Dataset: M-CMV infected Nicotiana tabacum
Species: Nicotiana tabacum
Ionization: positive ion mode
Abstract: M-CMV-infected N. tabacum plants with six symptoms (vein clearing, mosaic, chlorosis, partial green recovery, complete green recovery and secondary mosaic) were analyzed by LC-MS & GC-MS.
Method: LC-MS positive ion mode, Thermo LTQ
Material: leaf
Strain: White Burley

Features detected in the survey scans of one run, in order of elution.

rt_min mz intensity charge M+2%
3.29 241.1 1.2e5 - -
3.30 236.1 1.2e6 1 2
3.32 374.2 7.7e5 1 4
3.32 95.5 2.1e5 - -
3.32 379.3 2.0e5 - -
3.33 321.1 1.5e5 1 -
3.35 688.3 2.3e5 1 16
3.35 302.2 1.4e5 - -
3.35 704.2 2.9e5 1 10
3.35 312.3 1.9e5 1 13
3.38 586.4 1.7e5 1 -
3.39 95.6 3.1e5 - -
3.39 321.2 1.2e5 1 -
3.43 473.5 2.7e5 1 11
3.43 718.1 1.7e5 1 9
3.45 151.0 1.4e6 1 -
3.47 197.1 2.6e5 - -
3.47 214.0 2.5e5 1 -
3.47 192.1 1.9e5 - -
3.48 379.4 3.7e5 1 6
3.51 96.0 1.1e6 - -
3.54 95.5 2.6e5 - -
3.55 389.3 6.5e5 - -
3.55 390.3 4.1e5 1 9
3.55 485.5 1.5e5 1 -
3.56 280.1 2.2e5 1 -
3.56 485.3 1.7e5 1 -
3.56 480.2 1.5e5 1 -
3.58 218.3 7.8e5 1 5
3.58 316.2 3.9e5 1 -
3.59 378.7 3.8e5 - -
3.59 385.0 1.5e5 1 -
3.59 199.0 7.2e6 1 2
3.59 182.2 1.6e6 1 3
3.59 204.1 9.3e5 1 -
3.59 377.8 5.6e5 - -
3.59 384.0 3.2e5 - -
3.59 360.8 2.3e5 - -
3.59 376.8 1.5e5 - -
3.60 198.0 2.2e7 - -
3.60 181.1 5.3e6 - -
3.60 203.1 3.0e6 - -
3.60 180.3 1.3e6 - -
3.60 383.0 5.1e5 - -
3.60 379.4 2.5e5 - -
3.60 382.3 1.7e5 - -
3.60 136.1 1.7e5 1 -
3.60 376.4 1.5e5 - -
3.61 135.1 5.8e5 - -
3.61 242.1 2.9e5 1 -
3.61 151.1 2.6e5 - -
3.61 202.1 2.4e5 - -
3.63 292.2 1.4e5 1 -
3.63 130.1 1.7e5 1 -
3.63 700.2 1.5e5 - -
3.64 262.3 3.7e5 1 -
3.65 302.4 1.5e5 - -
3.65 105.8 1.4e5 - -
3.67 379.3 1.9e5 - -
3.68 164.1 2.2e5 - -
3.68 485.4 1.8e5 1 -
3.68 480.2 1.6e5 1 -
3.69 350.2 2.1e5 1 -
3.70 434.3 1.8e5 1 10
3.71 96.0 1.1e6 - -
3.72 276.1 2.1e5 1 -
3.74 371.1 2.8e5 1 6
3.74 393.3 1.5e5 1 -
3.75 95.6 4.6e5 - -
3.77 280.1 2.8e5 1 -
3.77 401.5 1.3e5 1 -
3.77 285.2 1.3e5 1 -
3.77 96.7 3.7e6 1 -
3.77 523.5 3.4e5 1 15
3.77 522.5 3.4e5 - -
3.77 93.0 1.3e5 - -
3.82 244.2 4.2e5 1 7
3.82 425.4 1.3e5 - -
3.83 150.1 6.9e5 - -
3.83 151.1 2.0e5 - -
3.83 167.0 1.8e5 - -
3.84 180.1 3.3e5 - -
3.85 278.4 1.7e5 - -
3.86 254.1 1.2e5 1 -
3.88 520.3 1.2e5 - -
3.91 473.9 7.9e5 1 -
3.91 457.1 4.4e5 1 12
3.91 479.4 2.9e5 1 -
3.91 373.1 1.5e5 1 10
3.92 194.1 1.9e5 - -
3.93 278.2 2.9e5 - -
3.93 228.0 2.6e5 1 -
3.97 206.1 7.1e5 1 -
3.97 211.1 1.9e5 - -
3.99 320.1 1.9e5 1 14
3.99 319.0 3.6e5 - -
3.99 95.6 2.4e5 - -
3.99 301.2 1.9e5 - -
3.99 324.3 1.7e5 - -
3.99 302.2 1.5e5 - -
